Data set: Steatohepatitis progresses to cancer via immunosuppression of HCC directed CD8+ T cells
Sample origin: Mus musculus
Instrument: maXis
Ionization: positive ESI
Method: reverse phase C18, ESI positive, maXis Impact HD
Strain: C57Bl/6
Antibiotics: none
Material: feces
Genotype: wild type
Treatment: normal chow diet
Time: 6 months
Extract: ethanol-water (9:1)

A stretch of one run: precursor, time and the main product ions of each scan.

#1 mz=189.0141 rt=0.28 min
100.0761 4; 102.0067 6; 124.0231 15; 128.0162 4; 131.1165 6; 132.0938 5; 132.1010 6; 134.0603 4;
142.0331 11; 143.0366 8; 144.0274 4; 146.0658 5; 148.0079 7; 152.0240 4; 155.1382 5; 160.0418 7;
161.0418 6; 162.0450 5; 165.0253 8; 167.0232 7; 170.0254 6; 171.0264 4; 171.1362 8; 177.0509 4;
179.0397 10; 180.0181 4; 181.0796 4; 189.0145 100

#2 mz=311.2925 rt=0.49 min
86.0976 14; 95.0851 22; 109.1034 23; 111.0435 19; 121.1037 21; 122.1027 20; 125.0929 15; 126.1070 15;
127.0394 15; 132.1023 20; 147.1115 28; 162.0561 18; 163.1430 14; 175.1179 16; 186.9652 15; 204.9751 15;
247.2352 23; 263.2308 24; 264.2408 18; 265.2527 33; 275.0727 15; 276.0851 40; 292.1005 16; 294.1011 19;
295.0973 15; 303.0155 15; 309.2707 22; 311.2946 100

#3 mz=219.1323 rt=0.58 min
86.0949 13; 114.0369 14; 116.9835 19; 118.0850 21; 133.9559 9; 134.9911 9; 138.1018 11; 147.0932 11;
150.0584 22; 150.9665 21; 155.1055 12; 156.0524 11; 160.0672 11; 174.0597 15; 174.1135 12; 174.9862 18;
175.1282 11; 177.1126 9; 183.0998 16; 195.0182 20; 196.0138 11; 199.9724 11; 200.0874 20; 200.9449 17;
201.0820 10; 202.0713 12; 202.0901 9; 219.1310 100

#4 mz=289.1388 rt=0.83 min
86.0953 13; 87.0436 17; 124.0757 12; 137.0815 15; 158.0808 12; 159.0263 30; 163.0933 14; 173.1202 16;
175.0891 19; 177.1036 13; 178.0795 16; 179.0761 21; 189.1018 16; 202.9787 16; 208.1006 15; 217.0876 25;
224.0912 22; 227.0960 18; 230.0552 18; 232.1225 13; 234.0613 17; 254.0786 18; 255.0752 13; 271.1317 21;
272.1045 17; 272.1400 13; 287.1271 14; 289.1416 100

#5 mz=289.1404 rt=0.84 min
86.1015 14; 103.0374 16; 110.0571 14; 115.0653 15; 128.0651 14; 129.0277 15; 129.1017 15; 130.0877 24;
137.0439 19; 161.1127 16; 171.1094 14; 175.0858 18; 178.0821 15; 185.1278 66; 188.9832 14; 198.0829 19;
199.0367 15; 205.0939 14; 207.1109 14; 216.1350 15; 217.0961 16; 227.9772 21; 246.9947 16; 248.9977 15;
267.0478 14; 270.1068 18; 282.8749 17; 289.1382 100

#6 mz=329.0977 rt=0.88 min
97.0311 18; 97.1033 24; 122.0664 18; 152.0671 29; 184.0598 21; 198.0221 21; 208.0666 17; 217.0721 17;
221.0719 17; 224.0546 32; 230.0801 21; 247.2434 24; 250.0688 20; 252.0525 40; 253.2607 18; 257.1260 24;
260.1638 17; 265.2446 22; 269.0763 50; 270.9895 20; 286.1007 24; 287.0327 23; 294.0573 52; 307.0634 18;
311.2930 100; 312.1397 29; 312.3004 25; 327.1246 24

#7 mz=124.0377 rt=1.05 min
96.0414 5; 102.9702 8; 124.0394 100

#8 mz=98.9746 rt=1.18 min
98.0652 5; 98.9742 100

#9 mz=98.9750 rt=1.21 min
98.0571 6; 98.0710 7; 98.9750 100; 99.0401 5

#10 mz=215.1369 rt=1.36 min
90.9487 18; 94.0958 10; 111.9774 25; 114.9448 25; 124.0614 14; 132.9579 50; 142.9524 14; 150.9687 87;
155.9736 49; 158.0582 12; 161.0213 11; 170.0914 31; 173.9855 100; 174.9688 14; 175.1261 14; 184.9920 11;
191.9702 59; 192.9116 15; 192.9850 22; 193.0329 13; 195.9939 13; 197.0895 17; 198.1148 27; 206.0717 24;
208.0649 14; 209.9808 18; 209.9971 14; 215.1349 72

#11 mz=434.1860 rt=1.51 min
84.0821 3; 115.0434 2; 127.0834 4; 133.0460 3; 137.0447 9; 138.0448 3; 169.0938 7; 175.1123 2;
183.1121 2; 201.0683 9; 235.0607 5; 237.0551 3; 239.0981 2; 240.1671 5; 250.0731 2; 257.1920 2;
272.1065 4; 289.1674 2; 317.0234 2; 323.1521 4; 373.9467 2; 374.1726 2; 392.1714 3; 394.1657 3;
414.1498 3; 415.1693 5; 432.2151 3; 434.1879 100

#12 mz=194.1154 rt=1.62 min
86.0944 10; 94.0612 4; 103.0047 5; 109.0663 5; 111.0393 5; 115.0560 5; 120.0448 5; 122.0375 5;
133.0286 9; 135.0444 16; 136.0463 13; 138.0448 5; 139.0188 6; 143.0316 8; 151.0615 7; 152.0749 6;
159.1010 5; 169.9863 5; 171.0923 5; 171.9861 22; 172.0282 6; 173.0521 6; 173.9783 6; 175.1267 5;
178.9606 5; 181.0285 10; 184.0320 6; 194.1133 100

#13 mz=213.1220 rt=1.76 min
81.1117 17; 82.0459 13; 84.0790 17; 86.0985 12; 114.0675 15; 116.0674 21; 120.0819 28; 137.0730 11;
138.0924 15; 143.0361 11; 144.0773 21; 145.0824 15; 145.1029 14; 149.9650 15; 163.1013 12; 166.0939 24;
167.0795 15; 169.1198 26; 170.0746 14; 176.1074 12; 183.0985 13; 184.0934 40; 190.1101 24; 192.1230 14;
195.0757 20; 195.1122 31; 209.9786 13; 213.1201 100

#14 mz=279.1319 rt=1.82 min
84.0801 79; 116.0695 73; 118.0830 100; 129.0977 45; 130.0858 38; 132.0641 50; 136.0741 29; 137.0465 36;
147.0656 28; 168.0667 35; 177.1001 53; 199.1713 34; 205.0977 51; 212.0842 36; 215.9906 30; 219.0943 33;
221.1181 31; 228.7980 32; 231.1078 61; 232.1026 33; 240.0963 35; 254.1258 47; 260.0806 39; 260.1137 35;
270.1225 31; 270.1671 33; 277.1275 38; 277.1722 46

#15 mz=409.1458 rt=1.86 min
116.0657 10; 136.0791 17; 146.0420 8; 166.0719 100; 168.1006 8; 172.0655 10; 174.0769 13; 189.1114 8;
195.1080 13; 217.0962 9; 222.0882 9; 228.0902 11; 244.0826 20; 255.1227 12; 302.1396 8; 326.1536 10;
333.0655 9; 369.1621 9; 372.1676 9; 389.1678 19; 390.1424 10; 391.1335 9; 395.1813 10; 400.1408 11;
406.7437 8; 407.1523 17; 407.1955 32; 409.1484 94

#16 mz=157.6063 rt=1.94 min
78.0724 15; 80.0448 8; 83.0487 9; 83.0680 8; 94.0681 9; 98.9771 17; 101.1116 11; 103.0552 16;
106.9908 16; 112.0470 13; 112.1027 17; 114.9839 11; 115.9586 15; 116.9878 12; 131.0029 8; 133.9594 12;
134.1238 11; 135.1052 100; 136.0748 11; 137.1090 27; 138.0852 8; 140.1082 8; 143.0328 10; 146.1035 13;
149.1180 12; 155.0300 13; 155.0463 9; 156.0558 16

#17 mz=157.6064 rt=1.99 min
80.0480 15; 98.0931 10; 106.9904 24; 112.1007 35; 115.1089 28; 116.0685 12; 124.9982 7; 125.0247 11;
128.0646 7; 130.0890 15; 135.0845 12; 135.1065 100; 136.0997 8; 136.9843 9; 137.1024 6; 138.0908 14;
140.0006 10; 142.9978 9; 151.9674 9

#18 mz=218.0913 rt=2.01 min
95.0606 7; 109.0399 6; 110.0719 11; 119.0839 10; 121.1027 6; 147.1066 7; 148.0736 20; 148.0949 8;
154.0217 10; 156.0702 7; 158.0826 6; 163.1230 8; 172.1026 9; 173.0984 9; 174.1171 8; 181.0238 6;
191.9932 6; 194.0572 6; 195.0262 6; 196.0498 6; 197.0927 6; 197.1195 7; 199.1003 7; 199.1388 9;
201.1289 7; 201.1751 7; 209.0573 8; 218.0904 100

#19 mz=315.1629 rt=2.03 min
114.0661 100; 116.0686 18; 128.0722 14; 130.0841 8; 138.0653 12; 144.1523 8; 146.0613 10; 166.0614 29;
171.0706 9; 174.0921 7; 185.1323 10; 192.1201 8; 197.1263 18; 212.0856 10; 215.1340 15; 217.1108 8;
293.1221 9; 295.1060 8; 296.0874 15; 296.1462 11; 297.1542 16; 300.1919 7; 302.1711 9; 305.1139 9;
313.1073 7; 313.1631 15; 313.1991 13; 315.1635 62

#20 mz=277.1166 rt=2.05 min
84.0806 40; 86.0992 20; 115.0499 21; 130.0637 31; 130.0823 21; 146.0580 17; 168.0777 38; 172.0978 18;
174.0896 20; 182.0885 19; 186.0847 18; 202.0460 25; 204.1008 23; 207.1080 18; 212.0108 18; 212.0450 17;
222.0520 18; 229.1351 22; 230.0730 19; 231.1135 31; 246.1354 18; 258.1180 22; 259.1052 23; 260.0844 30;
261.1047 35; 267.1093 20; 275.0687 19; 277.1126 100

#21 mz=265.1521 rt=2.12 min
84.0095 20; 88.0402 14; 95.0889 16; 112.0855 17; 116.0707 13; 120.0783 100; 121.0834 22; 130.0615 15;
145.0269 46; 162.0589 56; 173.0514 19; 177.0562 45; 178.0601 23; 202.0168 16; 202.0749 16; 208.0679 17;
218.0056 15; 218.0744 21; 221.1320 21; 233.1709 15; 234.1512 18; 235.1474 16; 236.0368 41; 246.0067 24;
250.1425 14; 256.0391 16; 263.1461 16; 265.1557 74

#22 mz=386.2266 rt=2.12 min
86.0936 12; 88.0364 16; 128.0706 11; 132.1013 11; 154.0941 16; 156.0741 13; 171.0799 10; 184.0765 20;
184.1231 10; 193.0591 10; 197.1249 11; 212.1449 10; 213.1276 11; 214.1496 14; 238.1314 11; 241.1087 11;
266.1057 10; 281.1862 17; 286.1344 10; 327.1855 11; 341.1952 13; 366.1441 13; 367.2231 14; 372.2375 10;
384.1241 20; 384.1696 24; 384.2142 53; 386.2255 100

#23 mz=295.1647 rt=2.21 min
84.0786 26; 86.0960 32; 113.0571 13; 116.0669 17; 130.0842 11; 136.0742 74; 137.0774 11; 146.0546 10;
147.0740 13; 161.1308 10; 162.0677 11; 175.0569 9; 176.0999 15; 178.0799 14; 186.0935 23; 201.1271 11;
214.0466 14; 237.1185 17; 247.1178 9; 257.1205 9; 261.1083 12; 265.1035 9; 267.0680 11; 271.0864 12;
275.1289 11; 278.1035 14; 293.1470 15; 295.1674 100

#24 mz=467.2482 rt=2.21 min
86.0979 8; 115.0855 7; 116.0714 9; 136.0738 7; 141.1001 12; 156.0752 8; 175.1154 8; 176.0698 7;
176.1261 7; 205.0916 8; 208.0596 11; 221.0889 6; 232.1100 7; 237.0943 11; 250.1306 7; 340.0982 7;
362.2059 6; 363.1813 8; 410.1932 7; 418.2147 7; 419.6714 9; 447.1707 9; 458.7151 6; 464.1556 12;
464.2484 11; 465.1893 29; 465.2697 17; 467.2503 100

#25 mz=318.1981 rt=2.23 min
86.0963 100; 110.0714 31; 116.0705 65; 120.0820 64; 142.0642 41; 156.0773 48; 159.1111 47; 171.0771 76;
173.0715 36; 177.1036 37; 181.0683 31; 187.1069 48; 195.0927 60; 211.0879 32; 218.1132 36; 225.1082 40;
285.1575 35; 293.1099 35; 298.1743 38; 299.0993 47; 299.1254 35; 300.1300 45; 300.1737 32; 301.0836 34;
307.6751 36; 316.1307 97; 316.1841 75; 316.2184 52

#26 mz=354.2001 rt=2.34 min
84.0816 29; 86.0964 29; 116.0698 27; 118.0626 10; 130.0904 13; 152.0573 11; 181.0622 12; 195.0820 13;
201.0547 9; 216.0976 9; 218.1142 9; 220.1196 10; 225.1036 11; 231.1247 8; 247.1423 10; 256.1346 10;
260.0975 9; 271.1190 10; 275.0354 9; 288.1925 10; 305.0835 11; 308.1932 28; 319.1791 9; 334.1442 9;
335.1567 9; 352.1163 20; 352.1641 29; 354.1989 100

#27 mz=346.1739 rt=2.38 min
116.0670 9; 130.0849 6; 137.0848 9; 148.1115 9; 155.1138 6; 156.0752 13; 170.0707 6; 188.0920 8;
201.1217 16; 251.1063 7; 255.1168 7; 265.1219 7; 267.1331 35; 269.1429 7; 271.1012 8; 272.1207 7;
292.1130 11; 300.0983 7; 310.1742 6; 326.2053 7; 327.1514 13; 327.1943 7; 328.1141 8; 329.1079 7;
331.1248 31; 335.0887 7; 344.1411 17; 344.1946 100

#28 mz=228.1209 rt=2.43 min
86.1011 13; 98.9718 10; 104.0598 10; 116.9740 9; 122.0576 9; 125.9858 17; 130.0909 9; 136.0737 11;
140.0865 9; 141.0453 9; 149.0117 12; 151.0265 15; 151.0650 9; 158.0097 22; 163.1031 9; 164.0676 30;
165.0810 10; 168.0594 10; 181.1191 10; 182.0798 100; 183.1429 10; 189.1214 11; 195.0442 9; 204.1073 10;
207.1287 10; 209.1538 13; 210.1581 10; 226.0625 9

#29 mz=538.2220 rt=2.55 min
84.0823 8; 129.1364 7; 156.0757 7; 191.0691 26; 206.1185 25; 213.1248 6; 222.1102 15; 244.1288 7;
269.1276 13; 275.1779 9; 277.1887 13; 292.1985 6; 293.1815 9; 294.2117 19; 302.0635 12; 404.6753 6;
412.1929 7; 441.2366 15; 445.1378 8; 454.2369 7; 458.2649 100; 459.2659 33; 492.2167 6; 507.4986 8;
535.2531 8; 536.1846 8; 536.2587 14; 538.2165 40

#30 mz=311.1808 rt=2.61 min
84.0829 12; 110.0670 4; 123.0441 5; 131.0898 4; 139.1225 5; 151.1050 4; 163.0738 5; 174.0936 4;
176.0756 4; 177.0561 7; 200.1098 6; 218.0821 4; 229.1299 5; 238.1578 5; 244.1743 5; 251.0237 5;
251.1202 5; 264.1381 4; 266.1009 4; 266.1485 6; 275.0439 5; 292.1759 4; 293.1684 10; 294.1823 5;
297.1337 4; 309.1289 10; 309.1826 15; 311.1813 100

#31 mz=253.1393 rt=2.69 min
84.0814 5; 120.0516 5; 121.0403 6; 123.0534 5; 124.0686 6; 132.0945 9; 142.1240 5; 147.0889 5;
149.0578 7; 165.0932 10; 166.0462 5; 169.0138 11; 177.0546 6; 179.0565 7; 181.0297 5; 181.9520 5;
187.0352 5; 206.0874 6; 208.0891 11; 211.0343 9; 223.1142 6; 225.0727 6; 231.0925 6; 232.0842 8;
234.0895 7; 243.0523 5; 247.1553 6; 253.1411 100

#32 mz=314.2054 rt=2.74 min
84.0825 4; 116.0655 3; 121.0614 2; 124.0749 2; 128.0696 3; 133.0593 2; 140.0691 3; 157.1298 10;
165.1329 2; 172.1069 28; 173.1097 3; 185.1276 7; 195.0974 3; 195.1518 2; 199.1108 2; 202.1109 3;
210.0947 2; 242.1416 2; 255.0942 3; 268.1633 7; 292.6917 3; 295.1462 6; 296.1980 3; 297.1122 3;
307.1418 2; 312.1457 3; 312.1851 6; 314.2050 100

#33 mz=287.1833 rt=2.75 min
81.0723 9; 86.0980 15; 111.0810 12; 127.0737 19; 130.0357 13; 138.9843 10; 147.1181 10; 149.1304 17;
155.1214 12; 170.1031 12; 188.1140 10; 194.0630 10; 195.1521 11; 201.1252 13; 201.1433 10; 211.1316 10;
225.1264 12; 233.0714 10; 233.1579 28; 234.0851 10; 241.0945 9; 251.1631 100; 261.1370 10; 268.1694 10;
269.1754 32; 271.0902 11; 285.1524 12; 285.1788 23

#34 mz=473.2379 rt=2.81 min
116.0708 10; 120.0631 6; 136.0802 10; 137.0531 6; 148.1095 15; 162.0647 7; 166.0814 6; 167.0872 6;
188.0673 6; 197.0929 8; 201.1015 6; 207.0287 6; 208.1383 7; 220.0965 7; 242.1861 6; 255.1024 15;
282.1164 6; 295.1057 8; 351.1731 6; 367.2009 6; 410.2142 11; 430.1479 6; 444.2178 6; 455.2287 8;
471.1872 14; 471.2204 15; 471.2934 9; 473.2383 100

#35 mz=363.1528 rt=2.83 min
114.0654 17; 120.0809 26; 145.9994 19; 152.0712 65; 166.0845 51; 171.0605 21; 173.1281 23; 178.1253 17;
194.0773 57; 203.0549 19; 206.0782 16; 209.0732 22; 215.0318 22; 239.1068 20; 245.0758 19; 245.1288 25;
247.1460 22; 281.1670 33; 289.1819 22; 316.1592 18; 317.1264 20; 320.1748 21; 343.1690 24; 345.1457 19;
346.1533 32; 361.1110 29; 361.2131 22; 363.1563 100

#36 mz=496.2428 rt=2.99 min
110.0717 22; 120.0763 22; 136.0379 24; 171.1147 26; 213.1152 42; 213.1626 22; 244.0928 24; 272.1647 22;
302.1251 27; 307.1268 32; 317.1407 34; 323.0946 22; 367.1696 23; 368.1860 31; 396.2132 26; 399.0825 27;
413.1750 23; 430.2317 24; 447.1659 22; 489.2303 23; 491.2054 22; 493.1887 44; 493.2712 29; 493.7271 38;
494.1712 55; 494.2290 25; 494.2703 79; 496.2399 100

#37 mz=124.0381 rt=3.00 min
82.0733 7; 100.9496 4; 105.0401 10; 113.9629 23; 124.0400 100

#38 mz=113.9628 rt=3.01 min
90.9475 40; 100.9428 15; 113.9641 100

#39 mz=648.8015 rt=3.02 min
86.0950 30; 129.1003 34; 136.0737 54; 181.0580 27; 234.1453 52; 245.0636 26; 261.1217 36; 264.0934 36;
290.1743 27; 298.0698 30; 320.1361 32; 325.1154 26; 333.1195 28; 360.1635 27; 394.0924 28; 412.2054 26;
455.2554 30; 509.2037 28; 589.2137 26; 599.1483 26; 629.2885 27; 631.7833 34; 635.2759 28; 640.2907 38;
641.2899 38; 646.2683 53; 647.2513 43; 648.7933 100

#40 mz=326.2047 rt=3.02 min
79.0568 15; 84.0793 13; 119.0865 21; 131.0839 13; 145.1042 14; 160.1403 11; 162.0661 10; 169.0712 11;
169.1320 11; 201.1100 16; 213.1237 13; 224.1191 13; 227.1635 15; 262.1501 20; 275.0652 12; 280.1660 25;
281.1648 11; 283.1076 12; 289.1917 13; 308.2032 26; 309.2017 12; 311.1584 11; 318.1477 12; 320.8527 12;
324.1512 11; 324.1893 33; 324.2184 14; 326.2054 100

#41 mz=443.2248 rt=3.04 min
86.0931 7; 87.0574 7; 114.1020 9; 128.0683 6; 129.0998 7; 131.1267 9; 133.0264 7; 136.0792 9;
159.0565 8; 167.0685 8; 172.0783 7; 191.1066 12; 215.1400 7; 217.1526 6; 225.0884 15; 226.1006 7;
249.1431 7; 285.1263 9; 306.1279 6; 310.2149 7; 326.1174 8; 384.1823 6; 426.1585 6; 432.1854 7;
440.7093 7; 441.2120 12; 441.2791 8; 443.2268 100

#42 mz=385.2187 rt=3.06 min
101.0572 10; 109.1009 10; 116.0674 12; 119.0877 11; 123.0806 11; 149.0558 10; 154.0939 10; 182.1555 10;
188.1427 10; 198.1612 9; 211.1422 17; 236.0567 9; 245.1401 10; 273.1844 13; 274.1424 10; 283.1682 12;
301.1807 14; 311.1567 14; 319.1951 16; 323.7848 9; 329.1690 16; 347.1845 22; 365.1101 10; 365.1856 22;
366.1962 17; 368.2184 11; 383.1997 25; 385.2174 100

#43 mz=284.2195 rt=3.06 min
84.0808 11; 96.0821 13; 99.0837 12; 108.0789 17; 121.0628 15; 130.0650 10; 137.0925 14; 149.0582 10;
151.0840 12; 153.0063 10; 154.0853 13; 183.1127 11; 186.0212 11; 197.1180 13; 210.0704 12; 215.1412 19;
216.0995 10; 217.0993 11; 219.1413 11; 237.1367 12; 244.1740 11; 247.1640 18; 248.1962 20; 266.1929 13;
266.2112 13; 266.8549 11; 267.1615 12; 284.2215 100

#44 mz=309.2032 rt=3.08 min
79.0553 38; 84.0868 37; 98.8639 31; 107.0859 33; 117.0645 37; 121.1020 35; 124.0795 31; 131.0840 45;
143.0833 38; 147.0816 39; 152.1456 38; 153.0962 33; 162.0924 34; 164.0692 44; 201.1408 51; 222.1095 34;
227.1961 37; 231.1387 69; 247.2372 43; 247.9614 41; 255.1722 39; 263.2337 35; 279.1071 53; 290.1885 53;
291.1640 91; 291.1938 51; 292.2081 35; 307.1700 100

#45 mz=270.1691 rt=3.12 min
84.0799 7; 116.0696 16; 124.8597 10; 127.0332 8; 136.0702 8; 139.1110 8; 143.0850 10; 153.0272 8;
155.9678 8; 156.0726 8; 157.0874 10; 168.0686 8; 172.1022 10; 174.0973 9; 183.0887 8; 187.1175 7;
190.0514 7; 200.1598 8; 205.1233 10; 227.0912 7; 240.1065 10; 240.1703 9; 246.0921 9; 246.1541 10;
248.1464 7; 252.1550 19; 253.1563 21; 270.1653 100

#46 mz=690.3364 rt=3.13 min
129.0521 15; 137.0788 16; 164.0701 19; 183.0869 13; 206.1181 17; 213.1221 100; 214.1251 25; 254.1335 14;
301.1237 30; 311.1039 19; 329.1139 24; 347.1308 13; 353.0721 17; 361.1559 14; 440.2627 17; 444.1776 12;
485.9325 12; 506.1339 15; 569.2459 14; 636.3113 12; 647.2266 33; 667.2867 14; 673.3393 14; 675.0196 13;
687.3096 14; 688.2513 18; 688.3400 33; 690.3318 84

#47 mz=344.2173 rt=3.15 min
84.0799 13; 107.0525 18; 115.0725 15; 116.0736 23; 118.0915 13; 121.0638 13; 121.1020 20; 130.0853 17;
161.0441 21; 163.8281 14; 183.0738 21; 189.0724 13; 196.1310 20; 202.1082 23; 213.1123 12; 234.7356 14;
263.1613 14; 291.0934 14; 324.1236 17; 326.2004 28; 327.0898 13; 327.1281 13; 327.1765 14; 336.6582 17;
337.1859 13; 338.7001 14; 342.1946 18; 344.2140 100

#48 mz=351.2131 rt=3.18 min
97.0811 42; 129.0864 37; 135.0843 48; 136.0734 39; 137.0469 48; 177.0599 33; 182.1120 40; 186.0190 32;
186.0817 41; 187.1066 44; 209.1275 40; 240.1788 32; 243.0919 32; 247.0980 42; 256.1595 35; 259.2089 45;
279.1592 32; 283.1087 42; 287.1960 58; 290.2099 32; 323.0867 36; 332.2065 56; 333.2049 100; 334.2130 74;
349.0649 60; 349.1572 59; 349.1876 76; 349.2805 37

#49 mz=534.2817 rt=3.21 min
101.0720 10; 120.0803 24; 132.0981 9; 156.0732 9; 165.1613 9; 207.0294 9; 213.1118 11; 235.1262 11;
282.1016 9; 285.0872 11; 291.1182 9; 348.1714 11; 395.6883 9; 416.2154 9; 442.2451 16; 490.1974 9;
496.9109 9; 515.1783 11; 516.1708 13; 518.2416 9; 528.7595 9; 531.1877 12; 531.2651 22; 531.5711 10;
532.1876 16; 532.2500 9; 532.2924 25; 534.2825 100

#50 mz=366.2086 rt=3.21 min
88.0411 35; 126.0519 33; 130.0612 34; 130.0873 31; 131.0871 42; 132.0842 29; 155.0686 31; 164.1082 45;
185.1314 35; 193.0869 27; 195.0912 27; 216.0980 30; 246.8104 28; 256.1512 27; 262.9237 37; 272.1630 32;
288.1607 31; 293.2192 36; 301.1807 38; 329.1810 56; 331.1911 27; 332.1914 33; 333.1985 35; 347.2088 38;
364.1851 100; 364.2168 84; 364.7061 28; 366.2137 68

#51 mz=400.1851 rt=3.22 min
116.0711 27; 156.1013 12; 179.1083 14; 181.0561 17; 182.0495 30; 182.0945 20; 183.0485 16; 213.1215 19;
217.0460 12; 226.0951 13; 231.0659 11; 248.0953 27; 256.1387 13; 266.1065 89; 266.1973 15; 283.0574 44;
310.1876 15; 318.1794 20; 336.1778 13; 341.6593 12; 354.1330 13; 354.1743 21; 380.1942 15; 381.2090 13;
398.1434 100; 398.2358 44; 398.2766 18; 400.1867 72
